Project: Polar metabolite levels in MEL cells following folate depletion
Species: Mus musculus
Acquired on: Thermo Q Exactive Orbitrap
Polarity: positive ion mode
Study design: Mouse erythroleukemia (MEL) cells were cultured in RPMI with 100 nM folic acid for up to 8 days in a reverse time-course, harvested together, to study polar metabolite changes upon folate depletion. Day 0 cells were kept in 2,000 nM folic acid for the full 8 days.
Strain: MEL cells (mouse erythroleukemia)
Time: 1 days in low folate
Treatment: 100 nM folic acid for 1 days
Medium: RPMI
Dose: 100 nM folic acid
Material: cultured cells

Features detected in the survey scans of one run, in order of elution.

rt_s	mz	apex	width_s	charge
22	74.098	5.7e4	12	-
29	122.071	7.6e4	9	-
31	112.087	1.2e5	10	-
34	73.076	1.7e5	9	-
34	97.076	5.7e4	7	-
47	160.181	5.8e4	72	-
53	137.082	8.1e4	6	-
53	154.097	6.6e4	6	-
62	73.076	2.9e5	6	-
62	140.082	2.1e5	6	-
62	137.082	1.9e5	4	-
62	122.071	1.5e5	6	-
62	101.071	1.3e5	6	-
62	195.088	5.7e4	72	-
75	140.082	1.9e5	6	-
75	154.097	1.3e5	6	-
75	122.071	9.5e4	19	-
75	136.087	8.6e4	9	-
75	152.082	7.2e4	9	-
75	159.157	6.5e4	88	-
75	138.066	5.7e4	10	-
84	237.196	3.5e5	55	-
87	183.168	5.6e4	33	-
89	238.199	5.6e4	37	-
93	339.345	3.7e5	8	1
93	341.305	8.3e4	6	-
94	325.273	6.4e4	6	-
94	445.367	6.2e4	7	-
95	788.545	7.4e5	7	1
95	749.529	6.9e5	6	-
95	311.257	6.1e5	6	1
95	387.289	3.9e5	4	1
95	313.273	3.2e5	6	-
95	337.273	2.7e5	6	1
95	314.277	1.3e5	3	-
95	473.361	8.2e4	10	-
95	520.508	7.6e4	10	-
95	285.242	7.6e4	4	-
95	363.289	2.3e5	6	1
95	369.351	1.9e5	6	1
96	734.497	7.0e5	13	1
96	627.533	6.8e5	9	-
96	603.535	5.4e5	10	-
96	928.589	5.3e5	7	-
96	575.503	4.5e5	6	-
96	870.375	4.3e5	6	-
96	869.371	4.3e5	6	-
96	79.840	4.2e5	9	-
96	663.453	4.1e5	7	-
96	900.558	3.2e5	6	-
96	549.488	2.7e5	5	-
96	822.531	2.4e5	6	-
96	601.519	2.0e5	6	-
96	536.503	1.8e5	6	1
96	523.472	1.3e5	4	-
96	548.475	1.0e5	4	-
96	547.400	1.1e5	13	-
96	430.376	7.7e4	7	-
96	539.522	6.2e4	13	-
98	858.597	8.2e5	9	-
98	82.731	7.7e5	6	-
98	860.614	6.5e5	13	1
98	89.617	5.9e5	6	-
98	86.951	5.8e5	6	-
98	704.553	5.3e5	16	-
98	748.522	5.2e5	6	-
98	852.555	5.1e5	7	-
98	92.508	5.0e5	9	-
98	820.583	4.9e5	14	-
98	878.571	4.9e5	10	1
98	464.373	4.1e5	10	1
98	818.568	4.0e5	11	-
98	79.952	3.9e5	6	-
98	85.170	2.6e5	6	-
98	82.727	2.3e5	6	-
98	484.787	2.0e5	4	-
98	548.393	1.8e5	7	-
98	392.373	1.7e5	4	-
98	460.294	1.4e5	4	-
98	531.404	1.3e5	9	-
98	504.366	6.8e4	7	3
99	798.597	7.9e5	14	1
99	726.541	7.8e5	14	1
99	800.577	7.4e5	14	1
99	722.508	6.9e5	14	-
99	826.592	6.3e5	7	-
99	87.287	5.6e5	11	-
99	184.073	5.3e5	20	-
99	83.067	5.2e5	6	-
99	82.951	5.0e5	6	-
99	828.552	5.0e5	10	-
99	84.061	5.0e5	7	-
99	798.562	4.9e5	14	-
99	279.158	4.8e5	13	-
99	714.506	4.7e5	13	-
99	753.524	4.3e5	10	-
99	822.597	3.8e5	6	-
99	87.063	3.6e5	10	-
99	92.732	3.3e5	7	-
99	90.066	3.2e5	10	-
99	758.220	2.9e5	6	-
99	538.519	2.9e5	15	-
99	75.388	2.5e5	9	-
99	502.849	2.2e5	4	-
99	83.063	2.2e5	6	-
99	524.862	2.1e5	4	-
99	519.042	1.9e5	4	-
99	480.156	1.8e5	7	-
99	533.717	1.4e5	7	3
99	548.727	9.1e4	10	-
100	684.202	7.9e5	10	1
100	78.503	6.2e5	14	-
100	84.731	5.8e5	6	-
100	700.525	4.8e5	11	-
100	79.952	4.7e5	10	-
100	787.529	3.8e5	10	-
100	81.169	3.5e5	23	-
100	628.193	3.3e5	7	-
100	688.491	3.2e5	10	-
100	79.837	2.9e5	9	-
100	694.562	2.7e5	7	-
100	496.420	2.5e5	6	-
100	458.322	2.5e5	4	-
100	524.708	2.4e5	4	-
100	413.265	2.2e5	4	1
100	517.388	2.2e5	9	-
100	546.399	2.2e5	9	-
100	85.953	1.9e5	7	-
100	316.285	1.7e5	4	-
100	371.101	1.7e5	7	-
100	502.373	1.7e5	11	-
100	423.386	1.6e5	4	-
100	365.345	1.5e5	4	-
100	526.358	1.5e5	4	-
101	480.333	5.6e4	9	2
102	752.519	8.1e5	16	-
102	226.180	6.3e5	19	-
102	750.564	6.1e5	9	-
102	752.556	5.8e5	23	-
102	743.540	5.3e5	14	-
102	472.339	5.1e5	14	1
102	87.509	5.0e5	29	-
102	91.743	4.6e5	17	-
102	700.490	4.6e5	11	-
102	489.356	4.3e5	13	-
102	754.570	4.1e5	19	-
102	483.408	2.7e5	4	-
102	414.320	2.3e5	11	-
102	378.238	1.9e5	4	-
102	416.267	1.8e5	4	-
102	463.131	1.7e5	4	-
102	510.487	1.6e5	4	-
102	473.829	1.5e5	4	-
102	491.376	1.5e5	7	-
102	429.300	1.4e5	4	-
102	546.373	1.2e5	7	2
102	277.199	1.2e5	4	-
102	424.363	3.5e5	11	-
102	352.320	2.2e5	23	-
102	533.385	9.4e4	17	-
103	790.621	7.0e5	17	-
103	650.474	6.7e5	11	-
103	675.542	6.4e5	14	-
103	84.506	5.4e5	13	-
103	740.557	5.0e5	17	-
103	862.627	4.9e5	9	-
103	726.505	4.6e5	10	-
103	438.378	3.9e5	7	-
103	82.843	3.8e5	7	-
103	429.372	3.7e5	10	-
103	391.073	3.6e5	6	-
103	463.418	3.5e5	14	-
103	85.842	3.3e5	9	-
103	526.430	3.2e5	14	-
103	313.143	2.6e5	19	-
103	78.615	2.6e5	7	-
103	519.376	2.4e5	9	-
103	458.347	2.4e5	10	1
103	502.346	2.2e5	4	-
103	532.303	2.2e5	6	-
103	484.384	2.2e5	11	-
103	389.111	2.1e5	7	-
103	410.347	1.9e5	7	-
103	259.237	1.9e5	4	-
103	510.436	1.6e5	9	-
103	401.341	1.5e5	4	-
103	540.447	1.4e5	4	-
103	514.394	1.4e5	4	-
103	511.304	1.3e5	4	-
104	528.410	2.5e5	10	1
104	320.315	1.9e5	6	-
105	464.430	8.3e5	17	-
105	650.439	8.0e5	13	-
105	664.526	7.1e5	17	-
105	816.640	4.7e5	10	-
105	394.352	4.4e5	14	1
105	336.310	4.4e5	5	-
105	437.312	4.1e5	9	-
105	482.404	4.1e5	10	-
105	335.010	4.1e5	5	-
